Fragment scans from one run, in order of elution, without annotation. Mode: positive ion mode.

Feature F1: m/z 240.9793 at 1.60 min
> 60 %: 162.973 | 25–60 %: 180.983 | 5–25 %: 198.997; 145.987; 178.927; 122.103; 163.989; 136.929; 199.036; 164.106; 130.940; 239.106; 100.076; 209.962; 93.069; 154.848; 126.085; 240.981

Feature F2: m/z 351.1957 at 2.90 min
> 60 %: 349.205; 349.176; 199.122; 331.126 | 25–60 %: 239.008; 206.997; 190.010; 311.080; 228.167; 284.143; 272.114; 315.139; 167.070; 248.141; 317.158; 170.143; 289.170; 322.168

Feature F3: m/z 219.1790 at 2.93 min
> 60 %: 204.098; 143.038; 170.073; 155.066; 177.100; 118.968; 141.073; 148.112; 153.028; 153.901; 167.078; 149.102; 175.154; 183.110; 200.125; 193.100; 122.062; 137.097

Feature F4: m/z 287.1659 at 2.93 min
> 60 %: 105.070; 209.115; 285.122; 165.099; 210.120 | 25–60 %: 161.071; 256.093; 103.055; 177.047; 209.156; 258.169; 202.140; 115.054; 184.114; 228.203; 95.063; 132.087; 216.115

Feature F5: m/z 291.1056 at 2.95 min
> 60 %: 289.182; 227.115 | 25–60 %: 289.139; 233.118; 228.120 | 5–25 %: 205.120; 276.147; 232.080; 128.114; 210.119; 211.095; 177.129; 109.099; 263.108; 262.084; 125.059; 289.245; 151.038

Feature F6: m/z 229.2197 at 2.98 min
> 60 %: 211.218 | 25–60 %: 227.168; 150.090; 106.072; 154.024; 200.868; 141.139; 127.122; 99.089; 118.034; 161.127; 134.959; 221.144; 105.071; 138.079; 196.166; 196.132; 101.006

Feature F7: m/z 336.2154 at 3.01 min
> 60 %: 105.070 | 25–60 %: 300.279; 257.980; 334.230; 276.195; 242.082; 321.168; 148.117; 214.157; 151.076; 256.069; 233.173; 187.099; 278.151; 101.953; 235.149; 122.101; 207.180

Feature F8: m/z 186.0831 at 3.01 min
> 60 %: 116.974; 115.120; 145.104; 127.091 | 25–60 %: 76.000; 121.082; 97.047; 109.024; 142.061; 99.061; 178.028; 120.081; 141.052; 161.132; 166.993; 149.058; 110.010; 143.958

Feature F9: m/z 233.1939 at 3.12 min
> 60 %: 213.203 | 25–60 %: 105.070; 214.211; 156.137; 212.202; 129.077 | 5–25 %: 82.014; 164.158; 162.133; 187.077; 163.149; 114.097; 143.125; 219.939; 215.209; 171.136; 111.046; 193.017

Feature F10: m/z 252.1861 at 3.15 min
> 60 %: 105.070 | 25–60 %: 250.158; 172.078; 212.195; 229.133 | 5–25 %: 213.147; 215.107; 203.053; 161.135; 240.105; 93.084; 234.939; 177.055; 106.078; 107.072; 148.078; 191.048; 181.941

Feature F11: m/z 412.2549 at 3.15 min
> 60 %: 252.193 | 25–60 %: 410.244 | 5–25 %: 183.061; 199.028; 166.071; 253.199; 105.068; 392.227; 382.202; 409.251; 68.982; 78.111; 410.728; 97.080; 119.091; 281.124; 243.973; 341.186

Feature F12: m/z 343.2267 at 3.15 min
> 60 %: 105.069 | 25–60 %: 166.045; 227.155; 255.147; 341.223; 301.176; 321.176; 230.079; 265.140; 229.158; 323.241; 138.054; 113.083; 115.075; 145.111; 310.183; 106.080; 163.146

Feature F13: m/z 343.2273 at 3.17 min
> 60 %: 341.218; 105.070 | 25–60 %: 227.156; 256.146; 263.122; 255.147; 151.087; 227.197; 273.162; 265.158; 267.165; 153.023; 148.039; 97.070; 133.076; 185.107; 106.071; 193.164

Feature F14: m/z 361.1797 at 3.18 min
> 60 %: 284.124; 359.211 | 25–60 %: 105.069; 315.182; 106.075; 293.812; 359.274; 240.104; 306.117; 332.099; 135.059; 281.097; 182.166; 193.106; 282.066; 285.132; 207.165; 239.106

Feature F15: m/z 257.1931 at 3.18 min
> 60 %: 105.069 | 25–60 %: 198.955; 189.078 | 5–25 %: 255.195; 179.104; 187.124; 100.038; 206.092; 103.054; 207.985; 153.069; 188.132; 211.117; 215.040; 224.215; 224.129; 199.104; 96.067

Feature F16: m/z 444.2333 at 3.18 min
> 60 %: 252.192 | 25–60 %: 266.181; 105.070; 442.251; 138.970; 425.225; 303.113; 277.192; 398.325; 411.235; 166.135; 176.111; 233.100; 407.116; 184.029; 356.195; 418.170 | 5–25 %: 308.064

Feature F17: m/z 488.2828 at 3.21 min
> 60 %: 413.263; 256.148; 168.108; 261.146; 253.175; 252.194; 260.165; 172.116; 348.202; 249.207; 259.127; 263.123; 151.008; 347.141; 432.297; 447.235; 470.291; 135.077

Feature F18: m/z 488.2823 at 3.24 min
> 60 %: 470.291 | 25–60 %: 252.191; 413.268; 414.262; 469.230; 471.292; 179.076; 258.134; 427.815; 485.285; 263.150; 415.059; 238.166; 332.009; 424.335; 173.058; 223.097 | 5–25 %: 212.227

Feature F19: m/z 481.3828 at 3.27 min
> 60 %: 252.194 | 25–60 %: 253.199 | 5–25 %: 478.211; 478.307; 252.274; 290.135; 297.213; 233.015; 458.237; 128.060; 162.976; 284.139; 381.229; 412.275; 342.211; 392.693; 439.115; 168.100

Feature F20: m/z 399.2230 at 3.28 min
> 60 %: 396.272; 397.275 | 5–25 %: 381.220; 252.198; 207.097; 397.236; 212.197; 378.214; 390.704; 109.066; 161.084; 181.130; 321.132; 180.061; 189.138; 199.172; 221.121; 108.141

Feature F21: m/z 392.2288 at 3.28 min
> 60 %: 234.184; 390.265; 390.219 | 25–60 %: 389.219; 105.071; 185.072; 183.059; 181.054; 286.088; 372.196; 373.216; 135.077; 135.121; 233.118 | 5–25 %: 107.051; 386.247; 143.071; 383.697

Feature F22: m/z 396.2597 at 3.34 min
> 60 %: 394.256 | 25–60 %: 252.193 | 5–25 %: 234.184; 378.216; 381.220; 165.053; 185.081; 235.186; 163.148; 276.167; 214.014; 303.168; 273.131; 294.228; 105.071; 206.170; 208.169; 342.963

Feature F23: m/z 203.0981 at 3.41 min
> 60 %: 162.976; 105.069; 140.047; 162.048; 180.981; 154.140; 168.956; 144.831; 167.065; 178.119; 179.919; 136.115; 147.086; 180.060; 163.111; 129.066; 153.972 | 25–60 %: 128.950

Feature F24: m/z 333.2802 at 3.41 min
> 60 %: 105.068; 315.199 | 25–60 %: 316.276; 315.276; 331.235; 194.184; 161.061; 331.195; 255.140; 215.113; 228.128; 173.102; 106.071; 117.071; 223.141; 131.833; 178.034; 227.155

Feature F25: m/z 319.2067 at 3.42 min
> 60 %: 239.163; 317.221; 300.200; 215.150; 105.071; 179.106; 160.045 | 25–60 %: 279.125; 240.182; 123.076; 246.125; 281.912; 197.106; 163.002; 240.984; 175.127; 220.131; 103.054

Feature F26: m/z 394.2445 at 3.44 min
> 60 %: 252.194 | 25–60 %: 165.051; 392.236 | 5–25 %: 253.192; 234.182; 330.089; 230.213; 166.073; 183.065; 255.789; 314.158; 378.147; 391.724; 281.241; 283.187; 267.123; 268.152; 123.108

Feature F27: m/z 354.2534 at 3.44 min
> 60 %: 156.102; 352.249; 336.249 | 25–60 %: 174.113; 352.196; 128.114; 138.099; 262.005; 281.114; 135.114; 301.203; 275.123; 293.188; 334.152; 352.222; 254.041; 95.084; 189.089

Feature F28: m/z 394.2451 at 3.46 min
> 60 %: 252.194 | 25–60 %: 165.053 | 5–25 %: 392.241; 253.197; 234.182; 166.057 | ≤ 5 %: 391.227; 254.202; 160.073; 391.275; 321.125; 266.229; 381.653; 173.094; 392.188; 212.200; 261.937; 266.935

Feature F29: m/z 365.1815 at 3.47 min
> 60 %: 205.083; 363.245; 245.112; 207.101; 363.181; 212.203 | 25–60 %: 263.125; 317.135; 135.040; 319.154; 350.270; 300.134; 166.058; 165.051; 246.113; 259.134; 249.107; 301.259

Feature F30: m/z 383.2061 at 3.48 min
> 60 %: 203.104 | 25–60 %: 204.108 | 5–25 %: 381.226; 380.245; 212.204; 221.116; 183.089; 205.139; 345.108; 338.100; 121.026; 345.201; 242.083; 287.126; 289.221; 303.006; 165.133; 208.043

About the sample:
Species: Cyanobacteria
MS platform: maXis
Preparation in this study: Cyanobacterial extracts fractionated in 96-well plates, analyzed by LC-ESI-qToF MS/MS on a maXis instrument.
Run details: method: LC-ESI-qToF MS/MS, maXis
Study: Cyanobacteria
